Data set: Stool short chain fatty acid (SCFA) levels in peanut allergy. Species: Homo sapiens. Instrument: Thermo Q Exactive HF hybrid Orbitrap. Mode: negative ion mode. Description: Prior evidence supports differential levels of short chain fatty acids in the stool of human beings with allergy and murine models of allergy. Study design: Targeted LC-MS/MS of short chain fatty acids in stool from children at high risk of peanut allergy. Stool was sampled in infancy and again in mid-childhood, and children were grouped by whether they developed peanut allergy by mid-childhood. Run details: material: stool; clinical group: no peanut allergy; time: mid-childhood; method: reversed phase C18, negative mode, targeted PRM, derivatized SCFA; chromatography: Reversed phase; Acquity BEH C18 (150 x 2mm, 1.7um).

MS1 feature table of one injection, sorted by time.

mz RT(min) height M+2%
171.9406 5.90 4.9e3 -
166.9073 5.90 1.3e4 -
199.8993 5.90 1.0e4 -
346.1163 5.90 8.0e3 -
332.9327 5.90 6.9e3 -
168.0021 5.90 6.7e3 -
159.8862 5.90 4.8e3 -
182.9213 5.91 1.9e4 -
463.8968 5.91 8.7e3 -
184.8893 5.91 7.0e3 -
422.9458 5.91 5.4e3 -
153.9812 5.91 5.4e3 -
235.9626 5.91 5.3e3 -
207.0510 5.91 4.8e3 -
288.9012 5.91 4.6e3 -
363.8893 5.91 4.5e3 -
200.9330 5.91 1.7e4 -
320.9042 5.91 1.3e4 -
237.9563 5.91 5.7e3 -
174.9969 5.92 2.5e4 -
235.9909 5.92 1.3e4 -
388.8920 5.92 1.1e4 -
415.8675 5.92 8.8e3 -
243.0111 5.92 7.2e3 -
303.9327 5.92 6.3e3 -
334.8812 5.92 5.3e3 -
369.9225 5.92 4.8e3 -
290.9717 5.92 4.6e3 -
458.8627 5.92 6.6e3 -
214.9485 5.92 6.3e3 -
184.9499 5.92 5.3e3 -
288.9151 5.92 5.2e3 -
298.8879 5.92 4.9e3 -
475.8608 5.92 4.9e3 -
284.9326 5.92 4.7e3 -
244.8884 5.93 5.9e3 -
220.9129 5.93 5.6e3 -
177.9517 5.93 5.6e3 -
382.9122 5.93 5.1e3 -
276.9802 5.93 5.1e3 -
390.8927 5.93 4.5e3 -
217.8655 5.94 2.4e4 -
316.9067 5.94 9.5e3 -
310.1052 5.94 6.3e3 -
345.8649 5.94 6.2e3 -
250.8844 5.94 6.0e3 -
290.8740 5.94 6.0e3 -
187.8732 5.94 5.7e3 -
481.8776 5.94 5.4e3 -
264.9097 5.94 4.6e3 -
199.8991 5.94 1.2e4 -
438.8748 5.94 7.9e3 -
342.8254 5.94 4.6e3 -
291.0741 5.95 1.4e4 -
250.0472 5.95 1.2e4 -
273.9238 5.95 1.0e4 -
166.0139 5.95 6.2e3 -
174.9143 5.95 2.4e4 -
354.9579 5.95 1.1e4 -
250.8878 5.95 9.5e3 -
301.9348 5.95 9.4e3 -
191.1074 5.95 7.1e3 -
171.0195 5.95 7.0e3 -
235.9626 5.95 5.9e3 -
287.9132 5.95 5.8e3 -
178.9937 5.95 5.6e3 -
289.8907 5.95 5.4e3 -
294.9154 5.95 5.1e3 -
336.8914 5.95 5.0e3 -
163.0394 5.95 5.0e3 -
200.9975 5.95 2.3e4 -
182.9211 5.95 1.8e4 -
337.0798 5.95 1.0e4 -
354.0699 5.95 8.8e3 -
387.0956 5.95 8.0e3 -
239.1231 5.95 5.8e3 -
239.9352 5.95 5.6e3 -
434.8737 5.95 5.5e3 -
341.0897 5.96 2.5e4 -
180.8121 5.96 1.1e4 -
199.8992 5.96 1.1e4 -
186.9335 5.96 6.1e3 -
173.9366 5.96 4.6e3 -
417.9258 5.96 1.1e4 -
384.8632 5.96 7.6e3 -
231.9556 5.96 6.5e3 -
460.8576 5.96 5.6e3 -
404.0858 5.96 4.7e3 -
155.8734 5.96 4.6e3 -
416.2425 5.97 7.1e3 -
295.9058 5.97 5.7e3 -
309.8801 5.97 5.4e3 -
259.9197 5.97 5.3e3 -
226.9004 5.97 4.7e3 -
180.9297 5.98 1.1e4 -
182.8962 5.98 1.1e4 -
469.9139 5.98 6.9e3 -
196.9436 5.98 5.6e3 -
271.9023 5.98 5.1e3 -
207.0511 5.98 5.0e3 -
225.0619 5.98 4.7e3 -
264.9289 5.98 4.6e3 -
265.8904 5.99 1.7e4 -
168.9055 5.99 4.8e3 -
293.1261 5.99 1.4e4 -
235.8623 5.99 1.3e4 -
174.0016 5.99 9.4e3 -
199.9394 5.99 8.7e3 -
207.8780 5.99 6.8e3 -
356.1220 5.99 6.4e3 -
165.9300 5.99 5.0e3 -
172.8675 6.00 5.3e3 -
248.8915 6.00 5.1e3 -
483.8549 6.00 4.7e3 -
207.9759 6.01 5.5e3 -
294.9154 6.01 5.2e3 -
209.8336 6.01 4.9e3 -
182.9213 6.01 2.0e4 -
224.9134 6.01 7.9e3 -
180.8127 6.01 7.7e3 -
284.0893 6.01 7.5e3 -
369.9224 6.01 5.5e3 -
475.8607 6.01 4.7e3 -
280.9387 6.02 5.0e3 -
199.0973 6.02 4.7e3 -
263.8897 6.02 4.6e3 -
282.8802 6.02 6.2e3 -
357.0849 6.03 2.5e4 -
468.8977 6.03 5.9e3 -
167.0708 6.03 5.1e3 -
215.0098 6.04 2.6e4 -
168.9233 6.04 9.3e3 -
276.9224 6.04 5.8e3 -
354.8963 6.04 5.2e3 -
248.9098 6.04 4.8e3 -
434.8743 6.04 5.1e3 -
270.9490 6.04 5.1e3 -
355.8940 6.05 6.5e3 -
390.8927 6.05 5.6e3 -
342.8255 6.05 4.8e3 -
267.8484 6.05 5.8e3 -
240.9111 6.06 2.5e4 -
301.0311 6.06 7.5e3 -
365.9030 6.06 5.5e3 -
174.9969 6.06 2.4e4 -
199.8993 6.06 1.3e4 -
324.8828 6.06 1.1e4 -
343.8942 6.06 7.4e3 -
283.9298 6.06 5.6e3 -
314.8745 6.06 5.1e3 -
344.9798 6.07 5.1e3 -
166.0138 6.07 5.8e3 -
324.9088 6.07 5.1e3 -
240.9943 6.08 1.0e4 -
325.9070 6.08 7.0e3 -
301.9417 6.08 6.6e3 -
199.0021 6.09 9.5e3 -
334.0665 6.09 8.4e3 -
355.8559 6.09 8.4e3 -
441.8935 6.09 5.6e3 -
382.9122 6.09 4.8e3 -
153.9961 6.09 1.4e4 -
294.8856 6.09 1.2e4 -
400.9101 6.09 7.8e3 -
243.0115 6.09 7.3e3 -
443.8319 6.09 6.2e3 -
421.8430 6.09 5.7e3 -
237.8977 6.09 5.4e3 -
411.8822 6.09 5.2e3 -
284.9552 6.09 4.7e3 -
290.9717 6.09 4.7e3 -
174.9132 6.09 1.3e4 -
235.9911 6.09 1.3e4 -
181.0162 6.09 1.2e4 -
277.0948 6.09 6.8e3 -
207.9846 6.09 6.2e3 -
199.9210 6.09 5.2e3 -
401.8831 6.09 4.9e3 -
193.0503 6.09 4.6e3 -
199.8992 6.10 1.0e4 -
420.8605 6.10 6.4e3 -
468.8978 6.10 5.8e3 -
196.9436 6.10 5.1e3 -
280.9387 6.10 4.8e3 -
158.8924 6.10 4.7e3 -
363.8766 6.11 6.4e3 -
421.1352 6.11 5.3e3 -
308.0895 6.11 4.7e3 -
166.0138 6.11 5.3e3 -
155.0707 6.11 4.8e3 -
348.8598 6.11 4.8e3 -
341.9063 6.12 5.9e3 -
250.8844 6.12 4.9e3 -
235.8614 6.12 1.3e4 -
180.8124 6.12 8.0e3 -
416.1435 6.12 7.0e3 -
389.1244 6.12 6.8e3 -
155.8735 6.12 5.3e3 -
309.1483 6.12 5.1e3 -
392.8472 6.12 4.9e3 -
